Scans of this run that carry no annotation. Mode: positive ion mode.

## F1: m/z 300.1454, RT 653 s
<peak_mz>268.265 282.245 300.145</peak_mz>
<intensity>0.01 0.01 1.00</intensity>

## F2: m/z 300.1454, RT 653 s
<peak_mz>145.085 151.098 196.172 199.098 200.169 227.182 256.287 264.289 265.215 268.310 269.318 271.018 273.756 282.287 283.190 283.803</peak_mz>
<intensity>0.11 0.05 0.03 0.03 0.07 0.09 0.10 0.06 0.04 0.63 0.13 0.07 0.04 1.00 0.49 0.04</intensity>

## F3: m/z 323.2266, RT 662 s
<peak_mz>83.040 99.074 101.133 111.123 123.162 161.186 163.128 167.123 193.083 199.133 211.101 213.069 217.181 224.151 238.280 247.241 262.196 265.230 292.911 295.342 304.284 305.321 306.184</peak_mz>
<intensity>0.05 0.03 0.04 0.05 0.30 0.08 0.04 0.11 0.06 0.03 0.21 0.04 0.06 0.05 0.06 0.12 0.03 0.07 0.23 0.07 0.15 1.00 0.40</intensity>

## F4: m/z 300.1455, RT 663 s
<peak_mz>268.264 282.242 300.145</peak_mz>
<intensity>0.01 0.01 1.00</intensity>

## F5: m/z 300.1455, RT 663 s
<peak_mz>96.050 224.284 241.257 258.254 263.237 265.244 268.321 282.273 283.296</peak_mz>
<intensity>0.04 0.03 0.06 0.04 0.10 0.05 0.38 1.00 0.56</intensity>

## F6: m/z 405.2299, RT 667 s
<peak_mz>95.115 128.978 133.119 135.094 141.178 163.082 173.226 175.164 177.186 186.079 187.008 195.172 216.145 235.075 246.227 265.326 281.099 292.254 295.297 299.344 303.245 317.154 323.114 331.100 333.294 345.352 347.314 359.661 377.421 386.439 387.351 388.349</peak_mz>
<intensity>0.03 0.05 0.08 0.17 0.04 0.04 0.09 0.03 0.28 0.07 0.09 0.15 0.04 0.07 0.19 0.16 0.12 0.08 0.20 0.16 0.09 0.07 0.30 0.04 0.05 0.22 0.46 0.13 0.10 0.13 1.00 0.17</intensity>

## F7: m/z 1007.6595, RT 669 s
<peak_mz>295.132 313.199 513.094 527.531 544.588 557.290 589.578 601.544 674.654 701.241 702.232 711.793 722.559 740.214 750.557 829.618 851.640 863.570 865.974 875.636 889.454 891.208 893.392 894.845 922.217 925.446 926.982 939.527 946.817 947.868 949.476 950.256 963.397 989.350 990.861 992.729</peak_mz>
<intensity>0.16 0.10 0.08 0.29 0.09 0.15 0.08 0.21 0.25 0.62 0.11 0.13 0.14 0.33 0.15 0.21 0.10 0.21 0.20 0.15 0.20 0.09 0.20 0.26 0.43 1.00 0.23 0.43 0.33 0.39 0.61 0.17 0.22 0.44 0.21 0.60</intensity>

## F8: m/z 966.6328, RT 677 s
<peak_mz>487.359 574.228 625.685 638.586 702.598 728.464 741.421 782.094 841.105 865.911 875.698 880.911 882.365 884.723 893.491 903.444 904.150 906.688 908.852 923.359 931.545 948.558 949.988 961.884 963.476</peak_mz>
<intensity>0.44 0.22 0.15 0.14 0.24 0.16 0.05 0.31 0.05 0.38 0.17 0.64 0.51 1.00 0.74 0.16 0.20 0.11 0.17 0.16 0.32 0.48 0.40 0.10 0.07</intensity>

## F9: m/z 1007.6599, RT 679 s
<peak_mz>311.265 383.358 653.783 656.733 673.400 696.333 701.660 753.485 837.657 843.043 890.565 904.515 921.982 922.844 924.440 925.343 945.398 947.230 948.459 949.419 963.379 964.427 988.244 989.454 990.647</peak_mz>
<intensity>0.10 0.14 0.15 0.07 0.17 0.16 0.08 0.07 0.18 0.05 0.21 0.11 0.08 0.04 0.22 1.00 0.19 0.04 0.25 0.13 0.18 0.31 0.03 0.08 0.26</intensity>

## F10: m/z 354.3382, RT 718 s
<peak_mz>103.052 118.103 127.081 224.107 266.755 294.314 295.190 309.380 310.300 312.318 319.736 336.290 337.369</peak_mz>
<intensity>0.07 0.04 0.05 0.04 0.06 0.06 0.05 0.09 0.04 0.39 0.05 1.00 0.12</intensity>

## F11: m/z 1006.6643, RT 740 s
<peak_mz>543.388 599.378 653.338 655.518 675.495 708.283 709.378 731.576 747.555 749.582 763.500 764.440 765.375 766.247 768.425 787.701 803.549 819.629 821.134 822.798 843.552 877.382 932.192 963.286 988.518 1006.658</peak_mz>
<intensity>0.05 0.29 0.20 0.06 0.05 0.13 0.77 0.22 0.14 0.03 0.16 0.22 1.00 0.09 0.08 0.06 0.26 0.06 0.98 0.04 0.05 0.07 0.04 0.03 0.04 0.18</intensity>

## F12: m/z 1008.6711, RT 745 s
<peak_mz>599.478 600.450 653.134 654.358 692.238 693.475 701.409 708.678 709.399 710.461 711.402 712.342 713.590 731.456 732.542 733.600 748.461 749.474 765.232 766.622 767.583 803.529 804.319 805.553 820.416 821.901 822.710 823.389 878.503 879.526 897.544 919.667 924.395 926.940 990.286 991.550</peak_mz>
<intensity>0.09 0.09 0.07 0.10 0.10 0.07 0.10 0.07 0.53 0.17 0.46 0.12 0.11 0.45 0.08 0.20 0.27 0.19 0.40 1.00 0.55 0.07 0.07 0.10 0.09 0.37 0.70 0.82 0.10 0.07 0.34 0.09 0.06 0.15 0.10 0.10</intensity>

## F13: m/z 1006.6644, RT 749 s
<peak_mz>543.235 599.351 653.244 675.571 691.376 707.579 708.647 709.416 711.583 731.508 747.473 763.446 764.736 765.463 787.648 801.759 803.034 803.676 819.429 820.198 821.239 822.450 890.651 932.288 988.410</peak_mz>
<intensity>0.05 0.17 0.26 0.06 0.08 0.03 0.25 0.38 0.05 0.33 0.13 0.09 0.53 1.00 0.05 0.05 0.24 0.17 0.10 0.16 0.83 0.05 0.04 0.03 0.04</intensity>

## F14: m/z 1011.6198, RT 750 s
<peak_mz>703.414 705.407 733.390 734.506 899.633 921.554 922.631 1011.619</peak_mz>
<intensity>0.01 0.01 0.12 0.02 0.04 0.06 0.02 1.00</intensity>

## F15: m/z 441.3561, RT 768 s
<peak_mz>121.131 123.132 129.005 133.107 165.110 209.093 251.166 253.191 291.335 311.344 315.237 317.305 327.241 339.286 357.328 359.314 380.393 383.458 385.289 423.465 424.413</peak_mz>
<intensity>0.04 0.04 0.05 0.08 0.04 0.08 0.04 0.04 0.06 0.04 1.00 0.03 0.03 0.03 0.06 0.04 0.05 0.06 0.03 0.22 0.11</intensity>

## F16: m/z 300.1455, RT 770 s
<peak_mz>104.975 127.840 136.114 166.179 219.091 225.164 268.266 282.243 300.146</peak_mz>
<intensity>0.01 0.01 0.01 0.01 0.01 0.01 0.01 0.01 1.00</intensity>

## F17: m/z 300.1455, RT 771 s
<peak_mz>72.083 103.082 124.135 178.114 198.921 256.032 269.330 273.751 281.349 282.287 283.098 288.348</peak_mz>
<intensity>0.16 0.08 0.06 0.05 0.06 0.09 0.44 0.04 0.33 1.00 0.47 0.11</intensity>

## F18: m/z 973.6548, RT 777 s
<peak_mz>423.322 449.179 461.388 463.303 505.087 555.295 563.421 616.859 617.541 635.253 661.267 687.180 745.930 764.164 823.309 825.536 839.633 845.124 852.352 853.899 870.682 881.575 891.231 891.981 899.452 913.567 914.699 915.432 917.433 928.849 937.187 940.742 941.853 955.782 968.011</peak_mz>
<intensity>0.30 0.08 0.06 0.29 0.15 1.00 0.08 0.17 0.07 0.11 0.18 0.14 0.28 0.16 0.31 0.07 0.09 0.20 0.15 0.28 0.19 0.24 0.19 0.47 0.28 0.90 0.04 0.29 0.20 0.17 0.39 0.08 0.18 0.38 0.08</intensity>

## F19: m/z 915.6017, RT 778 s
<peak_mz>302.928 427.268 537.187 605.473 629.712 630.641 633.793 673.668 715.679 729.746 735.556 771.499 797.426 813.616 827.928 828.672 830.779 841.638 854.367 855.589 856.234 857.499 871.468 876.597 879.721 881.727 897.763 900.648</peak_mz>
<intensity>0.11 0.09 0.81 0.20 0.17 0.12 0.15 0.15 0.38 0.31 0.32 0.72 0.43 0.29 0.56 0.15 0.69 0.34 0.19 0.40 0.47 1.00 0.31 0.22 0.51 0.29 0.28 0.31</intensity>

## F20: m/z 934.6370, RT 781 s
<peak_mz>259.308 287.092 291.002 527.380 581.170 583.455 605.417 622.429 636.368 637.538 639.472 659.444 674.836 675.632 693.469 731.552 746.904 748.039 748.950 749.597 787.620 788.684 803.909 805.182 807.158 814.660 843.722 844.639 849.922 852.385 874.726 876.593 898.370 903.844 916.905 919.784</peak_mz>
<intensity>0.14 0.25 0.29 0.41 0.16 0.11 0.15 0.12 0.43 0.33 0.17 0.38 0.20 0.14 0.29 0.64 0.27 0.49 1.00 0.99 0.26 0.21 0.16 0.20 0.17 0.12 0.20 0.12 0.59 0.15 0.18 0.56 0.32 0.23 0.24 0.17</intensity>

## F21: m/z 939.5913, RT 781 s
<peak_mz>583.478 631.464 638.538 639.559 659.427 660.431 661.442</peak_mz>
<intensity>0.03 0.11 0.07 0.11 0.04 0.14 1.00</intensity>

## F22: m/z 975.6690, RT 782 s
<peak_mz>287.090 323.289 392.173 403.235 521.597 671.313 675.451 687.523 697.417 701.783 715.419 716.195 786.589 807.307 851.778 857.751 866.649 890.699 917.386 918.356 941.727 958.222</peak_mz>
<intensity>0.16 0.26 0.04 0.04 0.13 0.07 0.24 0.46 0.05 0.31 0.93 0.08 0.07 0.49 0.10 0.28 0.39 0.58 1.00 0.07 0.46 0.61</intensity>

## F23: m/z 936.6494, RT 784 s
<peak_mz>527.476 528.425 529.445 582.224 629.484 635.550 636.519 637.550 638.300 639.331 658.332 659.476 660.472 661.394 676.419 694.141 695.088 732.579 733.428 748.787 750.193 751.290 751.963 789.650 806.306 807.344 808.260 844.519 845.708 851.444 854.519 855.269 862.895 878.694 901.609 921.760</peak_mz>
<intensity>0.07 0.09 0.07 0.08 0.11 0.11 0.14 0.41 0.11 0.23 0.18 0.74 0.22 0.20 0.11 0.26 0.33 0.28 0.43 0.08 0.74 1.00 0.09 0.08 0.15 0.12 0.13 0.08 0.10 0.31 0.18 0.07 0.19 0.07 0.27 0.12</intensity>

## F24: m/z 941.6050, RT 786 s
<peak_mz>632.555 633.558 640.580 661.546 662.551 663.561</peak_mz>
<intensity>0.12 0.06 0.04 0.41 1.00 0.47</intensity>

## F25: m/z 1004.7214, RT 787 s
<peak_mz>256.976 467.492 509.299 550.863 597.544 601.538 616.024 633.328 639.376 649.876 690.473 692.619 693.379 731.446 744.593 745.481 749.452 759.690 763.102 769.635 771.437 818.749 819.623 854.502 889.578 901.690 909.906 919.584 926.929 936.516 944.882 946.844 960.770 972.526 974.547 986.695</peak_mz>
<intensity>0.17 0.17 0.25 0.06 0.07 0.47 0.25 0.18 0.24 0.06 0.16 0.07 0.19 0.20 0.46 0.08 0.22 0.46 0.36 0.26 0.32 0.25 0.10 0.14 0.24 0.15 0.20 0.42 0.19 0.15 0.34 0.10 0.13 0.15 1.00 0.29</intensity>

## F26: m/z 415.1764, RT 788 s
<peak_mz>107.043 119.079 149.039 159.111 161.115 171.146 173.191 183.155 185.202 189.101 201.114 203.146 213.212 219.096 231.174 249.166 265.188 267.181 297.239 309.169 397.467 398.326</peak_mz>
<intensity>0.79 0.09 0.14 0.65 0.09 0.07 0.08 0.04 0.04 0.14 0.37 0.04 0.18 0.56 0.41 0.74 0.04 0.13 0.03 1.00 0.11 0.07</intensity>

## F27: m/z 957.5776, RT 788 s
<peak_mz>257.005 287.019 319.271 611.533 615.821 623.621 651.376 664.426 665.496 677.477 678.449 679.457 680.478 695.724 696.613 697.618 738.492 739.533 812.583 827.221 839.939 872.195 875.610 897.592 899.620 900.724 901.627 911.784 912.913 913.892 920.039 927.735 929.799 939.528 946.983</peak_mz>
<intensity>0.04 0.16 0.13 0.12 0.24 0.13 0.07 0.30 0.06 0.32 0.40 0.89 0.09 0.44 0.15 0.16 0.22 0.04 0.13 0.12 0.11 0.06 0.32 0.50 0.29 0.13 1.00 0.32 0.10 0.04 0.13 0.11 0.10 0.48 0.12</intensity>

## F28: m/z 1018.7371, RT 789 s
<peak_mz>527.494 583.548 639.559 663.636 695.469 697.480 731.621 747.248 758.411 764.477 796.648 801.439 843.761 868.999 874.707 893.425 902.625 916.717 925.649 928.722 933.556 936.710 950.602 955.724 957.771 958.765 960.510 968.390 974.668 989.385</peak_mz>
<intensity>0.14 0.18 0.09 0.22 0.06 0.09 0.04 0.13 0.07 0.05 0.09 0.03 0.13 0.12 0.05 0.06 0.04 0.17 0.04 0.07 0.06 0.03 0.19 1.00 0.05 0.75 0.22 0.03 0.06 0.08</intensity>

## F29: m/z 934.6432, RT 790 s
<peak_mz>527.373 583.482 619.359 637.356 639.553 675.493 692.268 693.314 731.487 748.130 749.398 787.624 804.292 805.389 843.575 861.242 899.649</peak_mz>
<intensity>0.13 0.05 0.03 0.07 0.05 0.11 0.06 0.37 0.40 0.21 1.00 0.17 0.12 0.16 0.09 0.09 0.24</intensity>

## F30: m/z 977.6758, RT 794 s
<peak_mz>285.245 354.210 495.413 591.540 601.417 621.515 632.742 640.449 647.415 676.437 685.439 693.700 700.548 717.738 749.488 806.495 817.621 820.793 850.535 881.925 895.537 917.336 918.851 920.539 936.426 947.611 952.274 959.693</peak_mz>
<intensity>0.18 0.29 0.09 0.42 0.57 0.18 0.32 0.56 0.49 1.00 0.56 0.12 0.13 0.72 0.16 0.16 0.19 0.05 0.14 0.34 0.26 0.76 0.20 0.50 0.21 0.36 0.35 0.28</intensity>

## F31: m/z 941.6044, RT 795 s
<peak_mz>632.435 633.469 640.438 661.414 662.418 663.408</peak_mz>
<intensity>0.11 0.06 0.04 0.32 1.00 0.52</intensity>

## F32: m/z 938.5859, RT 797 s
<peak_mz>629.433 630.384 631.548 632.463 637.459 638.456 659.450 660.410 661.457 662.465 895.789 896.605 923.667</peak_mz>
<intensity>0.04 0.06 0.06 0.06 0.14 0.25 0.52 1.00 0.43 0.45 0.04 0.07 0.05</intensity>

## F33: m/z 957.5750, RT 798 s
<peak_mz>281.111 457.388 586.251 643.318 675.118 681.584 702.575 813.420 817.681 837.686 839.527 845.551 874.008 884.575 897.764 899.482 900.531 901.557 914.130 919.275 927.499 938.882 939.707 940.778 957.582</peak_mz>
<intensity>0.05 0.06 0.20 0.12 0.08 0.03 0.14 0.13 0.13 0.03 0.09 0.27 0.04 0.20 0.07 0.27 0.31 1.00 0.11 0.05 0.14 0.36 0.08 0.04 0.71</intensity>

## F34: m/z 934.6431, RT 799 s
<peak_mz>414.283 526.461 527.423 575.888 637.285 675.461 679.587 691.495 693.079 731.406 747.417 748.603 749.446 751.100 787.549 788.165 789.421 793.384 805.345 806.404 812.676 818.482 820.234 843.429 847.669 849.553 852.497 861.276 866.406 891.354 899.783 902.606</peak_mz>
<intensity>0.09 0.06 0.16 0.09 0.17 0.04 0.10 0.16 0.38 0.46 0.10 0.42 0.76 0.09 0.26 0.09 0.14 0.07 0.08 0.06 0.04 0.04 0.06 0.13 0.11 0.09 0.04 0.21 0.08 0.10 1.00 0.06</intensity>

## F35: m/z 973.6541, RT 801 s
<peak_mz>439.306 559.674 594.522 635.543 636.292 688.320 704.518 759.221 846.979 857.567 879.832 888.620 891.203 912.679 913.565 915.625 917.661 952.723 955.246</peak_mz>
<intensity>0.10 0.52 0.53 0.31 0.05 0.28 0.31 0.24 0.08 0.09 0.08 1.00 0.45 0.26 0.50 0.22 0.32 0.15 0.45</intensity>

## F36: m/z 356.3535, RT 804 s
<peak_mz>106.087 249.190 270.991 282.304 283.292 297.298 324.363 337.397 356.356</peak_mz>
<intensity>0.11 0.10 0.31 0.20 0.18 0.33 0.20 0.09 1.00</intensity>

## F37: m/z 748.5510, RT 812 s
<peak_mz>184.048 317.672 410.378 476.307 493.679 494.400 504.319 516.548 522.308 607.605 690.091 704.147 730.436 731.638</peak_mz>
<intensity>0.86 0.05 0.03 0.32 0.04 0.53 0.46 0.03 1.00 0.03 0.04 0.04 0.24 0.03</intensity>

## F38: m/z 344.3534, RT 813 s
<peak_mz>186.216 241.232 246.234 258.224 263.021 268.337 308.260 327.245</peak_mz>
<intensity>0.05 0.08 0.03 0.04 0.10 0.07 0.03 1.00</intensity>

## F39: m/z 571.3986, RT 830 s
<peak_mz>143.163 197.217 203.154 255.153 269.285 285.352 295.277 307.276 317.183 332.336 341.407 360.395 371.358 377.924 385.293 386.374 399.244 413.462 437.119 439.511 465.793 469.426 483.393 489.121 496.541 497.365 503.313 511.242 513.315 528.105 529.419 552.457 554.392 555.049 556.583 563.086</peak_mz>
<intensity>0.04 0.07 0.21 0.07 0.04 0.06 0.04 0.06 0.07 0.03 0.11 0.06 0.07 0.06 0.07 0.06 0.04 0.03 0.13 0.08 0.09 0.06 0.04 0.14 0.06 0.05 0.03 0.12 0.08 0.06 0.04 0.04 1.00 0.04 0.09 0.32</intensity>

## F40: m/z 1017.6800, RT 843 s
<peak_mz>394.757 403.346 612.276 637.348 641.202 661.185 693.174 720.742 757.532 771.484 870.736 888.770 898.450 901.589 902.650 917.192 932.470 933.451 934.420 935.502 936.132 956.016 957.359 958.523 959.369 960.619 969.371 980.436 981.329 989.096 990.610 997.158 999.393 1017.684</peak_mz>
<intensity>0.04 0.36 0.34 0.17 0.21 0.42 0.20 0.10 0.11 0.34 0.20 0.10 0.08 0.99 0.11 0.28 1.00 0.26 0.44 0.37 0.05 0.23 0.53 0.12 0.21 0.19 0.21 0.24 0.12 0.16 0.26 0.89 0.33 0.24</intensity>

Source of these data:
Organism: Homo sapiens
Acquired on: LTQ Orbitrap Velos
Study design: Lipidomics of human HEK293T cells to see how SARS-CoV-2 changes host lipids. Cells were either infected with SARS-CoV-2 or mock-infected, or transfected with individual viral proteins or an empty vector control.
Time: 48 h
Treatment: viral protein ORF3a plasmid
Material: cells
Strain: HEK293T
Study: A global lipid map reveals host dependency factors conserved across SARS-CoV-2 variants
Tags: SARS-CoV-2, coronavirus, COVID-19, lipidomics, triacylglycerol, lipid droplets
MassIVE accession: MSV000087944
